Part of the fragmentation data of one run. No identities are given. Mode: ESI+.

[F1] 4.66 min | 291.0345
117.0701 (20) 122.9957 (3) 128.0602 (7) 129.0709 (18) 145.0647 (6)
155.0594 (5) 158.9763 (100) 159.9787 (8) 160.9737 (38) 161.9759 (2)
192.0929 (3) 238.0552 (10) 240.0608 (4) 275.0409 (3) 276.0495 (3)

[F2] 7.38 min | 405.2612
171.1379 (5) 405.2609 (100)

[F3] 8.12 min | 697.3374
337.0313 (6) 361.2309 (4) 393.0855 (12) 469.1157 (5) 525.1782 (15)
526.1970 (4) 581.2433 (60) 582.2512 (18) 583.2479 (4) 637.3069 (47)
638.3088 (24) 639.3118 (6) 659.2864 (100) 660.2931 (19) 661.2932 (4)
677.2944 (3)

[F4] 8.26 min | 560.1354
225.0637 (13) 300.0667 (10) 560.1306 (100)

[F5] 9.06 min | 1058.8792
287.2701 (6) 319.3032 (6) 333.2783 (100) 334.2874 (16) 335.2944 (11)
373.2697 (5) 669.5828 (21) 670.6126 (7) 691.5640 (5) 707.5594 (5)
1027.8630 (6) 1028.8960 (5)

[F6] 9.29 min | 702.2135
149.0456 (9) 167.0545 (11) 223.0642 (48) 224.0636 (7) 225.0426 (19)
267.0003 (9) 281.0516 (17) 285.0093 (33) 286.0102 (10) 297.0834 (15)
299.0634 (51) 300.0622 (13) 301.0585 (10) 333.2784 (11) 341.0188 (11)
355.0710 (100) 356.0720 (36) 357.0708 (21) 359.0292 (58) 360.0291 (15)
361.0273 (11) 371.1011 (34) 372.1029 (8) 373.0920 (7) 429.0881 (20)
430.0888 (9) 431.0873 (10) 445.1172 (6)

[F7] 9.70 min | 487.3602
123.0411 (12) 487.3618 (100)

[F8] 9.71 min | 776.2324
149.0451 (12) 167.0553 (9) 223.0639 (34) 224.0644 (10) 281.0538 (13)
285.0082 (22) 286.0117 (8) 287.0049 (7) 297.0829 (8) 299.0634 (49)
300.0620 (9) 301.0624 (7) 341.0188 (12) 355.0697 (100) 356.0701 (41)
357.0701 (15) 358.0713 (8) 359.0291 (33) 360.0283 (9) 361.0215 (8)
371.1005 (44) 372.1042 (16) 373.0954 (12) 429.0870 (23) 430.0930 (11)
431.0846 (10) 445.1198 (8) 503.1108 (7)

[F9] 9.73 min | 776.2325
149.0440 (11) 167.0555 (7) 223.0648 (38) 224.0638 (6) 225.0423 (18)
267.0018 (6) 281.0529 (13) 285.0100 (25) 286.0099 (6) 297.0834 (11)
299.0618 (53) 300.0633 (14) 301.0602 (9) 341.0200 (10) 355.0699 (100)
356.0706 (44) 357.0680 (24) 358.0663 (6) 359.0287 (44) 360.0303 (12)
361.0244 (9) 371.1022 (35) 372.1017 (9) 373.0893 (10) 429.0872 (21)
430.0888 (10) 431.0892 (7) 445.1234 (10)

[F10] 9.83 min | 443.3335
89.0608 (6) 121.0640 (13) 123.0409 (5) 123.0809 (4) 137.0600 (4)
165.0919 (6) 181.0818 (5) 193.0835 (4) 233.1877 (8) 271.1558 (3)
295.1500 (4) 443.3338 (100)

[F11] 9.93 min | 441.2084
89.0601 (54) 121.0648 (100) 123.0393 (35) 133.0866 (46) 135.0788 (66)
179.0722 (37) 197.0809 (50) 237.1113 (86) 293.1417 (36) 295.1496 (38)
438.2408 (36)

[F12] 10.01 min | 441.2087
89.0609 (41) 109.1012 (29) 121.0662 (43) 123.0407 (100) 133.0882 (67)
137.0572 (29) 165.0890 (36) 177.0862 (22) 181.0812 (29) 195.0977 (30)
209.0825 (29) 233.1897 (26) 309.1697 (21) 315.1812 (25) 439.2272 (31)

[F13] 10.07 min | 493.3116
123.0386 (6) 123.0794 (6) 133.0902 (5) 137.0599 (7) 197.0800 (6)
263.1292 (6) 491.2657 (8) 491.3296 (6) 493.3157 (100)

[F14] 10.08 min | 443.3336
89.0595 (3) 121.0630 (5) 123.0778 (5) 133.0860 (8) 165.0912 (5)
209.1166 (5) 233.1896 (6) 251.1323 (4) 253.1048 (4) 277.2169 (6)
283.1192 (3) 315.1793 (4) 427.3058 (3) 441.2232 (4) 441.3189 (3)
443.3351 (100)

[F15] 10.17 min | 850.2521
73.0486 (7) 167.0541 (11) 223.0630 (18) 224.0585 (5) 225.0438 (6)
267.0011 (7) 281.0508 (11) 285.0111 (20) 286.0071 (5) 297.0818 (9)
299.0615 (41) 300.0646 (7) 301.0618 (5) 341.0245 (5) 355.0703 (100)
356.0693 (40) 357.0682 (23) 359.0286 (43) 360.0298 (11) 361.0291 (6)
371.1013 (34) 372.1017 (8) 373.0809 (6) 429.0873 (25) 430.0904 (12)
431.0814 (5) 445.1163 (7) 503.1034 (5)

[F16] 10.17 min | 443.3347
89.0607 (6) 121.0648 (12) 123.0442 (4) 133.0844 (8) 165.0908 (7)
233.1906 (3) 277.2216 (5) 315.1843 (6) 441.2923 (3) 443.3334 (100)

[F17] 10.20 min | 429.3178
115.0743 (5) 123.0442 (5) 123.0838 (8) 426.2953 (5) 427.3399 (6)
429.3197 (100)

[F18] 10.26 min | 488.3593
121.0616 (23) 193.0828 (19) 233.1901 (26) 261.1443 (18) 488.3652 (100)

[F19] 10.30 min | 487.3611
89.0592 (9) 101.0598 (5) 121.0646 (9) 165.0908 (7) 181.0835 (5)
233.1893 (8) 485.2516 (5) 487.3595 (100)

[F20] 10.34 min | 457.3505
123.0415 (7) 139.0751 (9) 237.1526 (7) 457.3488 (100)

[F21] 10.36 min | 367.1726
107.0812 (46) 114.0914 (54) 123.0396 (84) 179.0618 (51) 193.0837 (75)
223.0942 (49) 284.2994 (67) 365.1941 (100) 367.1733 (52)

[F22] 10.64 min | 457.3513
109.1015 (5) 123.0431 (6) 457.3517 (100)

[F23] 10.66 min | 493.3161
137.0587 (5) 283.1711 (4) 493.3136 (100)

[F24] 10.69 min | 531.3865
137.0923 (4) 139.0750 (4) 197.0774 (4) 209.0785 (4) 529.4203 (7)
531.3870 (100)

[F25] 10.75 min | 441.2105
89.0588 (44) 121.0638 (100) 133.0842 (79) 163.1117 (31) 165.0922 (44)
177.1109 (29) 267.1230 (33) 315.1833 (61) 439.2249 (37)

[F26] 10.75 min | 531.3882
277.2107 (4) 531.3881 (100)

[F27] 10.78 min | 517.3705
123.0779 (7) 255.1160 (5) 515.3633 (8) 515.4385 (6) 517.3712 (100)

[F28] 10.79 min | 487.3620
123.0415 (4) 487.3596 (100)

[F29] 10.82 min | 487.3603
89.0609 (4) 95.0848 (3) 121.0658 (4) 123.0784 (4) 133.0860 (5)
137.1320 (3) 233.1850 (4) 277.2182 (4) 487.3614 (100)

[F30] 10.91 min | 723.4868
439.2026 (16) 440.2061 (6) 495.2650 (83) 496.2688 (31) 497.2748 (6)
551.3297 (100) 552.3322 (40) 553.3341 (9) 554.3384 (3) 607.3904 (94)
608.3954 (32) 609.3997 (8) 663.4535 (67) 664.4574 (29) 665.4647 (8)
685.4354 (90) 686.4380 (31) 687.4413 (3)

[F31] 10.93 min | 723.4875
323.1589 (4) 439.2032 (12) 495.2644 (76) 496.2669 (24) 497.2687 (5)
551.3311 (97) 552.3330 (32) 553.3306 (7) 607.3922 (100) 608.3920 (38)
609.3959 (10) 663.4575 (62) 664.4567 (29) 665.4570 (5) 685.4358 (95)
686.4385 (31) 721.4952 (5)

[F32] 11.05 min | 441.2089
89.0598 (72) 121.0633 (100) 123.0384 (33) 137.0580 (32) 165.0917 (47)
193.0856 (48) 237.1104 (30) 277.2142 (32)

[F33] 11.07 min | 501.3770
123.0427 (10) 179.0672 (5) 237.1066 (8) 501.3761 (100)

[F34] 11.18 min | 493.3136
123.0415 (5) 133.0842 (5) 493.3137 (100)

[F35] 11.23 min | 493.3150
179.0676 (4) 283.1783 (5) 490.3450 (4) 491.2458 (6) 491.3116 (6)
493.3129 (100)

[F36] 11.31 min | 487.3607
121.0650 (6) 125.0961 (4) 487.3607 (100)

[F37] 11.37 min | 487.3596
486.2668 (5) 487.3578 (100)

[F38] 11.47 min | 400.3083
89.0595 (17) 121.0659 (34) 133.0858 (34) 139.1179 (18) 165.0903 (42)
271.1552 (25) 400.3114 (100)

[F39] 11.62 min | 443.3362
121.0644 (8) 133.0885 (4) 147.0825 (4) 165.0900 (7) 209.1153 (4)
315.1849 (7) 443.3352 (100)

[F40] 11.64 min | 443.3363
181.0821 (4) 233.1957 (6) 353.1980 (5) 441.2159 (4) 443.3342 (100)

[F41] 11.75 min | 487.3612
165.0891 (3) 487.3580 (100)

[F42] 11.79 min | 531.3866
181.0832 (5) 531.3859 (100)

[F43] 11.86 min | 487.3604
221.1120 (4) 487.3580 (100)

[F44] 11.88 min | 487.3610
123.0430 (4) 487.3598 (100)

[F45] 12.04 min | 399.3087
89.0556 (4) 121.0636 (12) 123.0406 (6) 133.0844 (4) 163.0741 (4)
165.0892 (6) 233.1891 (6) 255.1124 (6) 271.1532 (13) 379.3207 (4)
397.1823 (6) 399.3089 (100)

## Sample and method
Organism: Homo sapiens
Mass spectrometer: maXis
Treatment: flash freeze
Material: urine
Study: Urine Storage Study 5.16.22
